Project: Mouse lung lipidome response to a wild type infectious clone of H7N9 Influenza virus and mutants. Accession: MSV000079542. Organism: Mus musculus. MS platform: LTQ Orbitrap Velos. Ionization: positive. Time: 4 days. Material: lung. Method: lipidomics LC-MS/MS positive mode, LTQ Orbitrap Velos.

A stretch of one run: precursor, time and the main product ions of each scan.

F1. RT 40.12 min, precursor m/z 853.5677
184.116:67
230.980:132
287.243:196
386.277:144
387.143:243
421.231:79
451.185:106
457.149:65
475.436:67
494.332:119
497.571:78
524.199:116
525.252:363
549.388:77
580.723:68
583.416:131
609.427:73
623.562:597
647.564:71
667.992:121
668.734:493
681.610:157
699.494:473
723.271:192
736.655:71
749.370:121
755.408:81
766.606:286
768.533:131
793.621:193
794.486:152
795.630:137
808.616:173
821.496:73
835.095:101
835.732:999

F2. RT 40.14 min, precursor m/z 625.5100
141.001:88
143.008:120
145.059:118
155.964:85
157.093:129
159.054:105
169.067:130
171.041:82
172.107:97
181.037:106
183.049:143
185.091:137
186.131:88
197.040:143
198.122:85
199.007:120
201.068:96
202.171:99
211.039:150
212.133:106
213.096:120
214.060:101
221.115:86
223.097:97
225.131:89
239.137:181
240.139:100
312.287:87
313.212:941
314.222:999
315.283:289
367.253:102
368.212:328
369.237:168
569.342:83
607.525:194

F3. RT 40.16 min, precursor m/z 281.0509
85.071:47
105.017:56
111.133:56
121.052:31
125.071:19
127.102:22
139.034:25
149.049:27
155.073:27
159.116:23
163.156:46
165.122:23
167.161:24
181.147:33
183.092:61
193.121:27
205.083:20
206.059:21
207.094:78
209.216:54
211.127:38
217.059:26
220.185:29
221.144:247
223.237:56
225.248:23
235.207:86
237.143:20
237.919:19
239.178:22
245.187:243
246.278:44
253.091:69
262.246:56
263.188:999
264.286:38

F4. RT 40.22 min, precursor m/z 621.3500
161.021:45
172.994:27
207.143:17
224.982:162
225.933:18
227.137:11
229.039:77
239.031:148
240.025:15
241.099:13
271.275:18
275.076:19
279.169:11
281.077:61
285.105:18
295.134:38
335.116:26
337.186:160
338.282:27
351.242:39
377.124:10
415.180:999
416.154:117
427.023:11
433.217:25
509.279:69
560.923:10
561.661:11
563.373:14
565.268:320
566.396:24
602.623:14
603.582:53
604.410:21

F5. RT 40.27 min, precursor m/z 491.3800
169.007:12
308.195:16
313.377:12
335.275:12
402.982:67
417.312:11
428.465:16
431.234:29
433.287:24
435.181:14
445.367:106
446.302:999
447.151:24
449.256:19
455.282:12
473.367:118
474.298:60

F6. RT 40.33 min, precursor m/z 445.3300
83.105:23
99.126:60
139.067:380
141.119:222
149.035:34
223.006:13
287.064:238
289.094:337
303.309:13
305.179:73
307.166:303
313.140:13
341.117:63
364.260:14
382.305:10
399.326:12
400.291:35
427.321:69
429.065:999
429.944:27

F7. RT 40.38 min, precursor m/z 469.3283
194.982:5
309.198:5
310.144:20
329.138:141
330.205:21
339.046:6
341.244:6
365.376:8
366.206:21
367.247:11
368.268:20
395.366:6
406.373:10
409.102:10
411.254:8
413.077:9
423.394:11
424.402:39
450.345:13
451.290:41
452.379:29
460.773:6
469.322:999

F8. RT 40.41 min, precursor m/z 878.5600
247.228:184
287.017:853
511.482:108
526.653:144
565.545:129
573.412:257
577.481:111
578.577:144
579.629:307
581.494:166
594.244:111
605.588:421
618.564:140
641.595:152
684.621:129
693.576:803
713.250:260
766.615:87
780.598:113
786.539:120
790.635:103
791.608:999
792.584:203
796.789:172
802.520:228
804.741:285
815.546:278
818.361:432
820.750:191
838.138:98
842.741:173
844.819:214
846.576:198
856.214:96
860.659:797
861.606:631

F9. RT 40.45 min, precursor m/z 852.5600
184.135:95
221.961:60
367.312:40
385.237:113
386.318:99
452.751:40
468.360:43
496.370:40
509.403:40
523.033:99
524.296:88
617.641:42
619.300:57
623.685:41
624.758:38
653.644:41
659.600:47
667.569:523
680.514:80
685.764:48
698.551:140
747.572:82
751.521:220
758.862:59
765.613:229
767.564:188
771.731:57
789.600:52
792.558:114
793.772:186
794.608:999
817.048:38
818.052:47
820.533:55
834.727:451
835.483:134

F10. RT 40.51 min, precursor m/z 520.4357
120.994:52
137.021:59
153.029:52
211.075:62
267.135:54
281.155:74
282.128:50
283.066:54
321.207:91
327.162:49
342.140:82
347.307:58
365.183:58
390.355:130
415.259:99
417.164:71
419.311:80
430.154:194
433.232:50
439.307:115
441.237:58
444.358:69
447.455:49
457.261:219
460.485:137
461.759:64
462.415:51
464.277:49
473.126:60
475.345:850
485.291:54
502.307:999
503.387:758
504.251:405
505.174:91
512.288:159

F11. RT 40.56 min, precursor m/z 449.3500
83.073:77
86.103:153
100.065:63
136.971:29
139.976:30
141.148:721
142.099:455
143.165:109
148.939:47
150.976:26
166.990:65
167.897:34
169.010:51
197.074:29
289.169:245
290.204:438
291.195:469
293.275:30
295.246:40
307.136:164
308.176:708
309.172:999
313.286:396
318.958:34
333.203:27
386.284:55
389.330:53
391.349:57
393.146:141
403.367:65
404.350:80
413.382:47
419.341:28
431.258:367
432.500:77
433.175:97

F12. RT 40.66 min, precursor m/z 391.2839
113.036:350
141.181:10
148.959:999
166.940:214
233.014:22
260.975:288
277.180:14
279.077:987
279.938:21
328.206:15
331.095:15
346.245:13
373.278:59

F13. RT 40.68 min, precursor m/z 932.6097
255.134:73
283.977:102
515.329:54
547.948:100
599.583:80
621.470:94
622.178:90
625.562:117
626.573:203
627.562:896
648.255:54
650.319:79
664.430:99
671.552:58
672.599:999
690.385:190
694.613:67
747.440:211
760.527:53
770.796:57
801.354:50
822.765:64
845.652:143
856.747:65
858.714:61
862.462:74
870.547:59
872.585:99
887.049:115
887.654:167
888.608:97
896.264:77
903.945:79
913.889:73
914.675:359
932.599:567

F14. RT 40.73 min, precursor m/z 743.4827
176.984:12
194.870:879
413.244:21
487.285:32
489.297:29
507.310:20
524.229:16
525.331:17
549.483:680
550.151:30
571.469:999
572.341:18
589.466:85
602.547:41
645.563:14
683.514:14
725.490:38

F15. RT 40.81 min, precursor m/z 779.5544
184.132:88
230.987:125
264.240:42
294.247:40
339.334:224
345.233:46
361.409:87
385.294:81
386.255:75
387.308:43
397.282:55
416.213:61
443.348:45
459.478:44
475.315:50
523.205:69
524.324:42
525.187:289
533.626:49
549.532:96
594.588:106
607.498:181
614.522:52
625.389:340
638.663:97
651.314:38
681.732:39
698.446:70
705.515:123
716.594:41
721.608:99
733.632:46
734.678:74
761.504:999
762.479:62
779.547:219

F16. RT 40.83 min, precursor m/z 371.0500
106.093:12
111.073:23
128.979:91
146.983:108
159.016:10
161.045:27
194.983:275
203.050:21
237.130:12
241.108:113
252.844:13
259.145:330
259.820:13
268.242:35
269.015:32
281.200:11
287.027:14
294.946:131
307.269:11
310.961:92
313.021:21
325.278:27
326.276:40
328.950:999
329.938:28
352.330:31
353.089:199
354.107:22
355.038:415

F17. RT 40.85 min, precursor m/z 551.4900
123.133:177
124.116:77
125.076:80
135.089:241
136.111:126
137.029:207
139.141:68
149.054:111
151.136:90
219.189:266
220.263:303
221.270:221
237.188:849
238.207:999
239.210:828
240.295:481
241.199:277
293.319:87
294.296:145
295.257:103
296.188:76
297.320:61
313.359:101
314.270:128
315.316:122
463.067:94
469.480:72
476.548:100
491.505:106
493.371:67
494.517:61
495.473:86
506.492:81
515.509:52
533.636:276
534.476:81

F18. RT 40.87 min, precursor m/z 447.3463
83.101:55
99.081:209
141.014:894
148.920:68
166.924:68
287.289:14
289.047:762
307.155:999
431.169:15

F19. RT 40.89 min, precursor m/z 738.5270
186.097:98
204.128:102
221.076:115
246.185:143
271.341:119
284.348:109
302.268:109
320.114:98
347.412:105
364.327:103
375.259:999
389.347:112
393.310:129
394.338:109
455.330:158
476.188:112
502.685:167
553.689:254
566.417:229
584.725:218
597.515:127
599.657:98
602.544:438
637.510:124
641.614:194
650.334:145
657.500:216
664.725:156
675.519:453
680.604:598
682.807:101
693.606:237
694.689:284
697.174:560
720.615:759
721.495:275

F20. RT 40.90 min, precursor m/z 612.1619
149.045:86
149.881:14
151.041:21
207.032:43
209.013:29
221.084:107
222.082:18
223.063:529
225.043:424
227.022:18
239.092:30
266.999:62
268.981:19
271.930:15
281.051:779
282.051:19
283.049:44
285.009:395
286.009:55
287.007:86
299.062:999
301.057:39
326.137:16
346.974:27
355.069:817
356.073:46
357.068:114
400.983:20
402.980:31
408.047:17
540.406:18

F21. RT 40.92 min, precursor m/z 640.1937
271.046:37
281.143:885
297.075:811
298.164:55
299.023:273
311.361:99
312.325:83
319.248:48
341.377:61
355.085:458
371.154:122
373.130:153
400.453:54
450.450:47
455.367:206
468.408:52
475.444:39
498.511:44
522.499:38
524.525:44
548.393:44
551.741:41
558.500:68
559.538:222
576.673:151
577.555:301
580.423:100
582.407:56
583.371:289
584.329:46
595.096:999
596.305:54
605.521:84
621.612:202
622.534:248
623.650:124

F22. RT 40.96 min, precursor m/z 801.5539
184.082:34
203.149:67
219.129:999
219.827:33
504.237:19
560.281:34
616.001:15
616.655:24
660.626:14
672.568:11
703.665:10
727.449:35
728.496:105
781.928:12
782.850:37
783.904:209
784.552:276

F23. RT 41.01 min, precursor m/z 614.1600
138.892:28
149.044:63
181.098:30
223.063:639
224.064:172
225.057:277
226.044:65
227.038:70
281.051:491
282.052:212
283.048:528
285.009:160
286.010:68
287.007:137
297.082:62
299.062:640
300.063:289
301.059:571
355.070:625
356.070:407
357.067:999
358.068:41
359.067:60
491.324:29
493.008:28

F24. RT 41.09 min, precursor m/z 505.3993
113.070:87
123.026:77
179.218:72
211.205:39
271.243:63
281.102:158
282.137:208
283.119:369
295.175:67
325.175:78
341.172:166
343.191:233
351.840:53
369.095:115
372.356:60
378.137:51
393.280:63
400.299:78
406.404:68
411.753:42
417.086:125
419.341:66
431.226:121
442.352:113
445.407:68
447.402:82
449.409:60
460.395:823
461.238:56
462.178:120
475.270:125
477.450:67
487.404:999
488.289:258
489.187:143
496.864:67

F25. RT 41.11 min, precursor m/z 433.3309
99.093:116
127.079:386
141.083:530
148.943:462
166.967:12
208.958:13
210.877:16
275.087:999
275.711:31
287.760:13
289.105:998
293.133:160
307.198:137
319.005:18
320.901:107
322.908:89
345.083:12
415.349:39

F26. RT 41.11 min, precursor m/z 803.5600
134.896:25
184.073:999
185.077:137
219.174:216
220.177:148
221.181:43
276.805:22
295.307:20
461.504:21
478.341:19
489.569:20

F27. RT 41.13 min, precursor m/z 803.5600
184.064:47
203.123:65
204.149:61
205.129:23
219.110:999
220.128:924
221.108:232
222.029:13
293.324:11
504.483:15
505.322:22
549.455:13
560.047:18
561.330:35
562.408:36
604.522:13
616.773:27
618.449:121
662.633:31
673.239:34
674.493:25
727.795:10
728.807:12
729.652:69
730.562:96
743.559:24
784.575:50
785.726:350
786.614:647
794.996:12

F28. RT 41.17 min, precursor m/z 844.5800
184.037:119
222.111:42
339.311:104
363.356:71
486.386:39
520.621:36
560.476:30
600.642:35
605.732:30
623.722:66
624.621:74
625.468:46
627.607:107
649.573:646
650.556:35
657.841:43
658.804:33
659.642:999
671.611:69
672.658:551
690.404:60
703.716:46
721.693:35
732.549:31
743.487:107
757.561:55
781.550:53
784.576:76
785.546:112
786.546:37
788.685:80
794.573:33
808.719:41
812.680:46
826.667:160
827.765:29

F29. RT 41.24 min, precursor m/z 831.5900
105.028:18
108.963:21
120.966:35
166.143:24
184.073:337
207.998:74
214.950:34
219.174:999
220.177:844
221.180:178
238.947:21
239.733:24
321.309:24
344.247:26
358.860:22
365.305:21
447.249:61
505.239:27
552.832:23
578.522:22
580.797:22
646.472:27
801.946:25
804.784:29
824.935:32

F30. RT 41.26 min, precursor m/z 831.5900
184.021:87
203.042:84
204.097:72
219.075:999
220.077:827
221.127:94
266.971:57
281.102:40
355.057:243
429.130:81
447.236:63
503.185:57
505.247:34
515.360:32
561.375:40
631.553:30
632.962:35
645.637:75
646.554:354
673.409:40
712.473:54
733.842:41
744.960:69
745.676:99
757.401:69
771.771:68
772.606:79
786.523:79
787.391:38
788.667:31
795.693:37
799.627:38
801.563:34
813.011:74
813.715:323
814.522:41

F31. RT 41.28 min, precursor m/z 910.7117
285.122:115
373.261:66
428.928:81
430.249:76
431.183:128
433.134:80
603.632:69
605.446:68
624.194:75
625.429:96
628.669:280
633.543:73
648.655:382
649.625:421
650.608:999
651.673:200
655.342:90
656.874:69
667.774:73
672.106:68
725.481:215
726.532:88
765.607:592
769.710:111
791.668:247
822.691:98
823.670:269
824.620:93
825.586:249
847.478:79
848.409:79
850.675:77
853.523:106
865.286:69
874.655:134
892.704:403

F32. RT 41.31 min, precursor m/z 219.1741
107.112:195
111.113:144
121.102:21
123.111:47
131.958:58
137.141:19
145.051:410
149.076:272
159.032:199
161.062:88
163.007:459
171.158:69
173.088:23
174.190:76
177.068:30
177.974:105
187.186:91
191.122:143
199.063:204
201.200:347
202.246:101
203.137:999

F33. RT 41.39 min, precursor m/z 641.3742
194.962:447
195.958:96
206.960:49
223.037:80
280.976:37
283.073:46
297.048:52
299.153:30
301.142:31
341.157:36
355.149:235
357.185:36
371.041:438
372.275:34
429.169:30
445.080:355
457.379:38
470.416:38
502.206:28
545.362:29
561.417:51
564.909:28
568.691:28
576.318:28
577.167:37
579.440:110
582.316:39
592.172:111
593.211:999
596.407:60
597.295:116
606.364:58
607.244:153
623.777:76
624.460:169
625.599:137

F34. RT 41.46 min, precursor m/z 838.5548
91.055:42
95.085:60
104.962:35
109.100:42
128.143:30
177.853:34
184.073:312
198.974:999
199.851:40
203.043:38
207.997:46
216.984:58
253.318:37
305.976:52
325.175:33
339.663:36
373.210:79
437.197:45
453.475:34
493.190:42
561.254:70
571.211:33
583.238:64
589.029:49
653.528:51
654.550:361
762.046:39
832.657:39

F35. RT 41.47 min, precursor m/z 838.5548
198.915:55
583.335:13
623.485:16
652.665:28
653.646:103
654.599:999
655.449:33
685.676:10
763.653:16
765.511:14
779.666:40
780.615:20
781.702:14
783.282:16
821.675:72
822.698:47

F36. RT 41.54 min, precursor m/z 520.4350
111.125:112
173.086:50
180.008:47
194.855:92
197.037:48
271.139:60
326.306:84
328.114:71
343.116:83
374.303:72
383.255:59
390.301:187
392.385:61
397.303:47
404.132:59
416.102:83
419.213:69
421.301:98
423.476:63
427.843:48
439.446:86
446.249:103
447.324:345
454.911:51
457.306:251
458.224:49
466.306:66
472.504:57
474.203:61
475.333:999
501.726:56
502.410:780
503.317:439
504.474:123
505.226:58
512.182:190

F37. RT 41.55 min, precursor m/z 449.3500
99.044:255
100.090:134
101.139:26
141.084:999
142.094:837
143.098:181
148.915:54
150.033:36
151.064:41
155.062:12
167.038:26
289.075:368
290.146:786
291.130:862
291.859:10
307.208:130
308.160:579
309.167:614
309.931:31
313.228:163
313.909:16
389.413:14
393.194:35
403.385:10
404.388:24
431.447:141
432.217:30
433.220:34

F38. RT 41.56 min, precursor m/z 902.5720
287.038:999
455.375:507
456.417:305
469.425:680
470.379:703
503.469:92
574.112:112
597.544:89
599.633:209
601.544:93
603.622:141
608.051:202
619.390:81
624.531:76
639.633:156
640.526:95
642.661:316
646.785:91
663.808:89
702.502:84
717.612:218
754.681:92
800.584:108
801.669:82
802.732:93
815.738:179
816.492:124
817.581:595
842.588:263
843.501:90
844.806:84
865.867:109
866.528:80
870.489:88
884.521:366
885.531:255

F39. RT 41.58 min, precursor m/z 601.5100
131.057:18
133.100:15
135.046:12
145.145:13
161.186:17
163.097:14
171.032:15
177.148:14
199.163:13
203.233:32
204.157:37
205.130:13
239.250:12
243.267:14
245.261:16
259.274:11
263.322:43
265.245:76
269.209:49
270.280:80
271.302:40
288.247:12
312.308:24
313.304:591
314.304:999
315.296:639
316.301:20
319.275:66
343.268:14
344.347:29
345.323:15
368.328:22
369.346:15
527.548:29
573.122:16
583.634:29

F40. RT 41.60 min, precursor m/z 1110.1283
346.357:343
385.305:363
387.059:333
388.373:665
397.382:465
406.900:469
431.297:441
467.299:451
531.368:351
560.584:482
627.780:397
680.362:413
688.239:452
705.957:926
721.397:999
727.586:794
728.665:455
744.712:409
806.214:419
865.393:551
892.480:434
905.927:308
923.876:614
929.660:608
938.888:547
941.083:595
956.674:605
975.827:407
979.634:425
1049.902:936
1050.809:491
1051.679:460
1063.725:713
1074.232:554
1077.981:560
1091.892:592
